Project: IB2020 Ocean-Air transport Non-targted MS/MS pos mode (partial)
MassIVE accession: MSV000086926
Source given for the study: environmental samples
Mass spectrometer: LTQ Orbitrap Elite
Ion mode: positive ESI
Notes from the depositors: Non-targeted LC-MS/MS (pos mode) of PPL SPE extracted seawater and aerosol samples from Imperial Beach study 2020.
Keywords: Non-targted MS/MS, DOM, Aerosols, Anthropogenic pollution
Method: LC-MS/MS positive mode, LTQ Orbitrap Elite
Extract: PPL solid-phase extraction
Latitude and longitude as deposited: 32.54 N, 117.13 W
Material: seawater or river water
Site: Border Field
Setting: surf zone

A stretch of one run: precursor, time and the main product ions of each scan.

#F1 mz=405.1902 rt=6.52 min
(285.1108,6)
(285.1472,7)
(299.1317,6)
(299.1570,6)
(313.1064,6)
(313.1412,7)
(313.1776,6)
(327.1565,10)
(331.1528,7)
(345.1313,7)
(345.1683,9)
(355.1537,8)
(359.1844,8)
(361.1602,7)
(373.1225,7)
(373.1685,7)
(387.1767,13)
(405.1919,100)

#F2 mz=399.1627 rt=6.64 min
(151.0749,66)
(207.1373,49)
(209.0784,75)
(213.0727,60)
(293.1518,41)
(295.1127,100)
(297.1463,36)
(311.1612,38)
(321.1461,50)
(325.1411,58)
(335.1974,35)
(339.1205,45)
(339.1557,86)
(339.1931,41)
(353.1716,64)
(353.2085,43)
(381.1667,48)
(381.2029,61)

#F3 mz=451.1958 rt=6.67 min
(135.0804,3)
(161.0956,3)
(165.0909,3)
(323.1480,5)
(331.1538,2)
(341.1018,3)
(341.1402,3)
(359.1477,3)
(373.1650,3)
(375.1795,2)
(389.1920,3)
(391.1357,3)
(391.1770,3)
(407.1609,4)
(419.1280,3)
(419.1681,6)
(433.1811,4)
(451.1983,100)

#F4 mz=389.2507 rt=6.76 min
(269.1161,2)
(283.1308,2)
(283.1695,2)
(297.1126,2)
(297.1462,2)
(311.1256,3)
(311.1619,3)
(315.1208,2)
(315.1577,2)
(325.1768,2)
(329.1371,4)
(329.1728,3)
(343.1519,2)
(343.1877,3)
(357.1335,3)
(371.1452,2)
(371.1825,4)
(389.2462,100)

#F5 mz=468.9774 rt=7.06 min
(169.0126,5)
(174.0670,12)
(175.0747,5)
(176.0783,1)
(186.0153,2)
(300.9712,1)
(324.0620,1)
(326.9507,1)
(342.0720,1)
(468.9763,100)

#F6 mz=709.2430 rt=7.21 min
(101.0596,1)
(156.1022,1)
(177.0901,1)
(344.7076,1)
(467.5593,1)
(483.5349,1)
(491.1257,2)
(505.1783,2)
(549.1674,13)
(550.1725,6)
(576.1888,1)
(633.2163,1)
(636.2093,4)
(637.2155,1)
(650.2236,2)
(651.2296,1)
(678.2147,1)
(709.2388,100)

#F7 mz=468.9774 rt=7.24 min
(169.0126,5)
(174.0670,11)
(175.0748,5)
(176.0783,1)
(186.0152,2)
(300.9707,1)
(326.9505,1)
(342.0725,1)
(468.9765,100)

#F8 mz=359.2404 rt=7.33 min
(225.1266,1)
(239.1424,1)
(253.1220,1)
(257.1532,1)
(267.1395,2)
(281.1154,1)
(281.1533,1)
(285.1091,1)
(285.1467,2)
(299.1269,2)
(299.1624,3)
(313.1782,2)
(327.1213,1)
(327.1575,2)
(341.1349,2)
(341.1727,4)
(341.2091,1)
(359.2395,100)

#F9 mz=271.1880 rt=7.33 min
(187.1114,2)
(197.0951,2)
(197.1313,2)
(211.0746,3)
(211.1115,5)
(211.1477,4)
(215.1060,2)
(225.1266,3)
(229.0841,2)
(229.1207,3)
(240.2316,29)
(243.0984,2)
(243.1358,3)
(243.1734,2)
(253.1216,3)
(253.1583,3)
(254.2469,6)
(271.1896,100)

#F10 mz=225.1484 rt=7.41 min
(225.1478,100)

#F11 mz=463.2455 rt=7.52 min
(81.0697,54)
(109.0646,54)
(119.0855,50)
(133.1008,69)
(135.0803,59)
(151.0755,61)
(159.1166,74)
(171.1169,64)
(177.0908,54)
(203.1066,50)
(205.1226,63)
(243.1376,49)
(335.1481,55)
(385.1995,58)
(419.2021,54)
(431.1635,100)
(445.1817,56)
(445.2296,68)

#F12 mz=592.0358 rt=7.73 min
(96.0803,5)
(200.2366,19)
(210.1047,4)
(240.1155,4)
(258.1245,24)
(260.1229,4)
(336.1724,4)
(354.1364,8)
(356.1347,3)
(372.1478,100)
(373.1508,11)
(374.1446,36)
(411.9803,3)
(429.9900,5)
(452.0740,4)
(454.0721,7)
(574.0192,4)
(592.0351,39)

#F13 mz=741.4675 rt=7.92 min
(55.0099,4)
(56.9485,3)
(63.0516,3)
(67.9761,3)
(110.0060,3)
(110.0960,4)
(114.0065,3)
(127.1195,4)
(214.2485,4)
(222.1992,4)
(473.0731,4)
(576.1041,4)
(681.4335,13)
(682.4417,6)
(725.1841,4)
(741.4661,100)

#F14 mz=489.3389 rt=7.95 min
(93.0688,9)
(107.0848,11)
(109.0636,9)
(109.1004,11)
(125.0947,9)
(137.0950,10)
(145.0998,13)
(151.0738,9)
(159.0793,9)
(163.1110,12)
(177.0891,9)
(214.2471,13)
(219.1365,9)
(255.1354,9)
(445.2134,13)
(457.2163,11)
(471.2387,9)
(489.3418,100)

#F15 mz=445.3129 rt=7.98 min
(107.0850,1)
(135.0792,1)
(147.0796,1)
(163.1105,1)
(176.1427,1)
(177.0904,1)
(192.1376,1)
(288.1948,2)
(317.1711,1)
(353.1763,1)
(385.1987,1)
(401.2268,1)
(408.2883,3)
(413.1983,1)
(427.2517,1)
(445.3174,100)

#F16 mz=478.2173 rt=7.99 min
(112.1115,100)
(238.2152,7)
(332.2924,5)
(350.3043,50)

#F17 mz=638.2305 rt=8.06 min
(86.0959,4)
(104.1065,41)
(105.1097,3)
(124.9993,2)
(184.0727,100)
(185.0763,7)
(258.1084,2)
(492.3066,5)
(493.3101,3)
(510.3170,2)
(511.3200,1)

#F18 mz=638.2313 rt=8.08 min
(86.0959,5)
(104.1064,39)
(124.9990,1)
(184.0726,100)
(258.1096,2)
(309.2393,1)
(492.3058,7)
(510.3209,5)
(638.2294,1)

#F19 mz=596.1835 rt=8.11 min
(104.1061,46)
(184.0716,19)
(241.1312,31)
(267.1120,100)
(268.1144,34)
(285.1217,56)
(286.1219,19)
(290.8371,15)
(309.2392,28)
(334.8311,12)
(363.9111,12)
(371.2370,23)
(577.3487,22)

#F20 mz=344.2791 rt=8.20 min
(99.0416,3)
(116.0681,5)
(130.0854,3)
(228.1067,1)
(270.2419,69)
(284.1341,1)
(284.2574,46)
(312.1271,1)
(312.1620,2)
(326.1798,2)
(326.2148,1)
(344.2802,100)

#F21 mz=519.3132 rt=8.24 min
(156.1019,100)
(391.2121,88)
(505.0006,64)

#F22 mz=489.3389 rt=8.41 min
(107.0845,1)
(121.1000,1)
(123.0798,1)
(133.1000,1)
(147.1161,1)
(161.1311,1)
(173.0945,1)
(177.0903,1)
(193.1216,1)
(227.1055,1)
(345.1855,1)
(353.2760,1)
(361.1588,1)
(361.1967,1)
(421.3386,1)
(472.2981,1)
(479.9951,1)
(489.3434,100)

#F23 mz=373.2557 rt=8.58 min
(95.0851,3)
(99.0435,3)
(107.0852,3)
(109.1009,3)
(121.1007,3)
(135.1164,5)
(147.1163,3)
(149.1317,4)
(163.1480,3)
(299.1628,3)
(313.1077,6)
(313.1430,3)
(313.1786,4)
(341.1382,3)
(341.1725,5)
(355.1884,4)
(355.2560,3)
(373.2530,100)

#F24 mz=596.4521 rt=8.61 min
(111.0796,6)
(156.1012,45)
(237.1841,6)
(240.1589,7)
(266.2112,9)
(284.2211,16)
(294.2055,16)
(295.2263,6)
(312.2163,57)
(324.2506,7)
(500.4073,9)
(518.4144,8)
(542.4181,24)
(560.4290,76)
(561.4265,7)
(578.4405,100)
(579.4449,14)
(596.4545,97)

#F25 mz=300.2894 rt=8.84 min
(104.0700,4)
(300.2884,100)

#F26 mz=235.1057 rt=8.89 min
(111.0531,19)
(151.0385,50)
(152.0417,3)
(235.1054,100)

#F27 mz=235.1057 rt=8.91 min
(111.0531,18)
(151.0385,46)
(152.0417,1)
(235.1054,100)

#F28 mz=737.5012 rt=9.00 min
(737.4996,100)

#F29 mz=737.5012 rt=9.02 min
(737.4996,100)

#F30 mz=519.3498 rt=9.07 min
(104.1064,3)
(184.0726,7)
(519.3478,100)

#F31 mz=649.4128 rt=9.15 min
(104.1060,2)
(113.0585,1)
(117.0537,1)
(119.0848,1)
(121.0998,1)
(133.0997,1)
(149.0945,1)
(163.1102,1)
(184.0722,2)
(221.1517,1)
(233.1529,1)
(253.1914,1)
(352.2632,1)
(372.7035,1)
(453.5351,1)
(521.2571,1)
(600.8091,1)
(649.4120,100)

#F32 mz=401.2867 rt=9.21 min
(283.2621,40)
(401.2858,100)

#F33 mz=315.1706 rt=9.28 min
(114.9608,4)
(115.9670,2)
(116.9733,2)
(153.1019,4)
(154.1080,53)
(155.1116,4)
(170.0851,93)
(171.0887,7)
(181.0861,3)
(186.1643,4)
(283.1139,2)
(315.1700,100)

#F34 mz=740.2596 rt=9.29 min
(58.0655,2)
(59.0732,2)
(132.1013,6)
(190.1064,3)
(192.1225,3)
(248.1502,2)
(320.1688,3)
(400.2308,5)
(440.2621,5)
(480.2932,5)
(574.3715,100)
(575.3748,27)
(576.3828,57)
(577.3878,10)
(578.3929,8)
(612.3480,5)
(702.2787,1)
(740.2528,4)

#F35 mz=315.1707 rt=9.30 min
(114.9608,3)
(115.9671,1)
(116.9734,1)
(153.1017,3)
(154.1079,35)
(155.1117,2)
(170.0850,68)
(171.0887,3)
(181.0860,2)
(186.1643,3)
(251.0574,1)
(283.1130,2)
(315.1698,100)

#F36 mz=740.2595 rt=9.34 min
(125.8426,4)
(125.9746,4)
(155.9259,4)
(176.8467,4)
(190.1071,8)
(320.1730,4)
(357.1416,5)
(361.2080,5)
(401.2341,5)
(430.6693,4)
(574.3703,100)
(575.3759,92)
(576.3829,45)
(577.3874,29)
(611.3408,7)
(612.3444,9)
(714.7145,4)
(727.6009,5)

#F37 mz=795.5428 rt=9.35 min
(795.5405,100)
(795.7234,3)

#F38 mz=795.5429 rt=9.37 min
(97.1295,1)
(153.9292,1)
(184.0214,1)
(184.0726,2)
(209.1467,1)
(209.9588,1)
(265.8759,1)
(292.0347,1)
(400.0609,1)
(504.4238,1)
(531.0383,1)
(650.5607,1)
(795.5410,100)

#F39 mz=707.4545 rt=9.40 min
(677.2323,1)
(693.2267,1)
(707.4521,100)

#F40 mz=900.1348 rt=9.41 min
(132.1014,6)
(190.1073,5)
(320.1698,5)
(400.2308,13)
(440.2599,6)
(494.3079,5)
(572.3558,100)
(574.3712,88)
(576.3923,10)
(608.3253,7)
(610.3426,7)
(736.2451,10)
(738.2502,9)

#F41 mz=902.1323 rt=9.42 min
(132.1014,9)
(190.1067,11)
(320.1692,9)
(400.2313,15)
(494.3092,8)
(572.3558,100)
(573.3593,56)
(574.3696,100)
(575.3739,45)
(576.3803,22)
(577.3856,5)
(608.3325,6)
(610.3351,9)
(612.3461,5)
(736.2433,6)
(738.2462,14)
(739.2534,6)
(740.2579,7)

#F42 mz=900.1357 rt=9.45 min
(132.1013,6)
(190.1067,6)
(264.1433,4)
(320.1687,7)
(360.1986,5)
(400.2315,10)
(426.2462,3)
(440.2609,3)
(480.2889,2)
(494.3080,8)
(572.3552,100)
(573.3642,4)
(574.3709,86)
(576.3864,8)
(608.3329,9)
(610.3462,8)
(736.2437,10)
(738.2599,6)

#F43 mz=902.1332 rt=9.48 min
(132.1013,10)
(190.1067,12)
(264.1434,6)
(320.1691,10)
(400.2313,8)
(494.3087,7)
(572.3559,95)
(573.3593,65)
(574.3699,100)
(575.3743,59)
(576.3812,21)
(577.3880,7)
(609.3355,5)
(610.3363,9)
(736.2457,5)
(737.2487,5)
(738.2473,11)
(739.2570,5)

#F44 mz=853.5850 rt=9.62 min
(55.0156,1)
(104.1069,1)
(115.9541,1)
(172.9928,1)
(184.0732,2)
(222.9742,1)
(227.1092,1)
(276.7916,1)
(353.9086,1)
(453.8793,1)
(766.1445,1)
(853.5818,100)

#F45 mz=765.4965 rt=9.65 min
(104.1068,1)
(184.0728,1)
(218.1028,1)
(428.3381,1)
(758.5764,1)
(765.4937,100)

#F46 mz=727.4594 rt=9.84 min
(727.4576,100)

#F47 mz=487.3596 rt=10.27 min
(117.0540,1)
(487.3593,100)

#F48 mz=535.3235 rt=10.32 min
(534.2816,27)
(535.3234,100)

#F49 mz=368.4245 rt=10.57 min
(368.4238,100)

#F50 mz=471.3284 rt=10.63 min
(439.2463,1)
(471.3228,100)

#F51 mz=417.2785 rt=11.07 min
(402.1815,81)
(403.1891,100)

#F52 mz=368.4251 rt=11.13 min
(367.1056,2)
(367.2014,1)
(368.1138,38)
(368.4238,100)

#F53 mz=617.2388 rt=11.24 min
(135.1171,1)
(497.1918,2)
(498.2021,2)
(499.2104,100)
(500.2128,5)
(513.2200,2)
(525.1880,1)
(526.1960,1)
(557.2170,6)
(558.2230,13)
(617.2367,35)

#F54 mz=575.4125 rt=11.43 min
(575.4105,100)

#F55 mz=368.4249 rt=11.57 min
(368.4241,100)

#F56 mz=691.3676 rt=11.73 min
(437.2134,1)
(505.3507,1)
(571.4156,3)
(572.4193,1)
(691.3647,100)

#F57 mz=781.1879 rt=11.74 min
(71.0835,3)
(85.1064,3)
(122.1036,3)
(143.8209,4)
(144.8710,3)
(151.0596,3)
(184.0543,3)
(227.2011,5)
(249.9540,3)
(561.3876,3)
(669.9858,3)
(723.3168,5)
(732.4929,3)
(734.4116,3)
(736.4871,3)
(781.1864,100)

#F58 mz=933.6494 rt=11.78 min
(52.9737,1)
(80.9325,1)
(137.8161,1)
(158.0812,5)
(215.8750,1)
(218.1003,4)
(229.2148,1)
(269.2554,1)
(329.1522,1)
(342.7789,1)
(353.9697,1)
(356.7206,1)
(517.7083,1)
(593.7471,1)
(655.8564,1)
(921.4528,1)
(924.3256,1)
(933.6445,100)

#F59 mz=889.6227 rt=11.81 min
(529.2755,2)
(889.6192,100)

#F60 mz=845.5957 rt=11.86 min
(845.5927,100)
(845.7291,4)
(845.7934,4)

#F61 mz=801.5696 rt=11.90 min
(801.5665,100)

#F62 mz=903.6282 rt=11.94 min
(54.0107,3)
(85.0412,3)
(144.0651,3)
(152.0231,3)
(183.9266,3)
(190.0710,6)
(341.4005,3)
(367.1957,3)
(383.2058,3)
(428.1406,3)
(501.3961,5)
(543.4118,100)
(557.4244,3)
(713.5413,45)
(715.9506,3)
(799.5728,13)
(869.5068,3)
(903.6255,40)

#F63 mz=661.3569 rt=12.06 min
(92.9792,4)
(124.8837,4)
(193.0056,4)
(341.3970,5)
(405.2189,5)
(421.2651,42)
(428.3605,4)
(435.2823,100)
(444.1790,4)
(467.7940,4)
(479.2679,7)
(489.3541,8)
(541.4007,11)
(574.4368,10)
(606.7313,6)
(628.6757,4)
(629.0163,4)
(643.4634,4)

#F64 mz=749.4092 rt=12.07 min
(64.9811,2)
(72.9896,1)
(90.0602,2)
(98.0752,2)
(104.1068,5)
(110.9013,2)
(125.8847,2)
(132.1026,2)
(212.8159,2)
(223.9504,2)
(366.7885,2)
(381.9030,2)
(461.7961,2)
(607.8817,2)
(629.4612,3)
(693.2789,2)
(749.4052,100)

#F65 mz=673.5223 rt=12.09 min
(104.1067,2)
(132.1008,1)
(361.2051,1)
(374.1971,1)
(391.3277,1)
(463.2756,2)
(487.4753,1)
(529.4287,2)
(557.4182,1)
(571.4424,22)
(572.4444,5)
(631.5001,4)
(632.4969,1)
(673.5148,100)

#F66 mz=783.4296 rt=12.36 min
(230.9909,1)
(270.9849,10)
(273.1790,8)
(274.1826,1)
(288.9954,3)
(329.0263,6)
(453.2806,2)
(555.2188,100)
(556.2220,24)
(783.4260,49)

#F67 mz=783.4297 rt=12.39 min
(230.9914,1)
(270.9850,11)
(273.1795,8)
(274.1806,1)
(288.9951,3)
(307.2227,1)
(329.0262,5)
(453.2784,1)
(555.2189,100)
(555.3262,3)
(556.2220,23)
(783.4262,46)

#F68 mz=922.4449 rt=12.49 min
(89.9794,3)
(132.1013,10)
(192.1223,5)
(232.1539,3)
(241.1903,4)
(294.2055,3)
(294.7629,3)
(362.1810,4)
(458.3429,7)
(486.3802,14)
(565.6910,4)
(584.4088,7)
(624.4397,7)
(758.5521,100)
(760.5656,21)
(789.9312,3)
(794.5236,3)
(886.4643,3)

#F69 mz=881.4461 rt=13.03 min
(74.0116,2)
(88.9342,2)
(108.9515,2)
(159.0844,2)
(270.9856,21)
(273.0795,2)
(288.9955,5)
(321.1789,12)
(323.1956,15)
(329.0274,17)
(351.3351,2)
(595.3619,2)
(603.2184,100)
(605.2343,61)
(606.2378,3)
(684.1822,3)
(691.4556,2)
(881.4419,63)

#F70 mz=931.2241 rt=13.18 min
(63.9351,3)
(90.0567,2)
(129.0050,3)
(129.8924,3)
(173.9996,3)
(200.1663,2)
(203.9182,3)
(311.2936,3)
(455.2796,3)
(542.6361,3)
(549.0495,3)
(624.3315,4)
(643.7412,3)
(725.5390,3)
(763.7155,3)
(856.9939,3)
(917.7286,3)
(931.2199,100)

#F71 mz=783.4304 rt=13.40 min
(56.9617,3)
(127.0938,2)
(195.0041,4)
(244.2106,2)
(270.9844,8)
(273.1804,9)
(274.8682,2)
(285.2423,2)
(288.9978,2)
(325.2352,5)
(329.0283,4)
(350.0057,2)
(456.2510,2)
(470.9491,2)
(555.2183,100)
(557.4156,26)
(752.9862,2)
(783.4256,57)

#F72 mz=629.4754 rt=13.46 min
(62.0468,3)
(104.0531,3)
(122.0042,3)
(133.0850,4)
(146.8289,3)
(169.1798,4)
(205.1026,3)
(260.0609,3)
(262.1980,3)
(301.1716,3)
(331.1870,31)
(346.4010,3)
(359.1810,5)
(419.3163,7)
(446.3420,3)
(447.3456,10)
(597.4465,100)
(629.4686,64)

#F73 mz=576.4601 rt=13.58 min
(55.0619,2)
(78.9664,2)
(88.9100,2)
(104.0397,2)
(108.8516,2)
(125.1140,2)
(176.2097,2)
(192.8119,2)
(285.7365,2)
(320.8130,2)
(334.2394,13)
(344.1728,2)
(348.2495,26)
(352.2514,9)
(409.1752,2)
(450.0901,2)
(558.1551,2)
(576.4652,100)

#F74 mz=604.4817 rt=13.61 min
(67.0130,1)
(71.0403,1)
(105.0986,1)
(125.0267,1)
(164.0503,1)
(223.0964,1)
(228.2859,1)
(240.2624,1)
(268.8340,1)
(270.9854,1)
(307.9058,1)
(348.3041,1)
(362.2648,6)
(363.2691,14)
(364.2712,11)
(416.1277,1)
(604.4793,100)
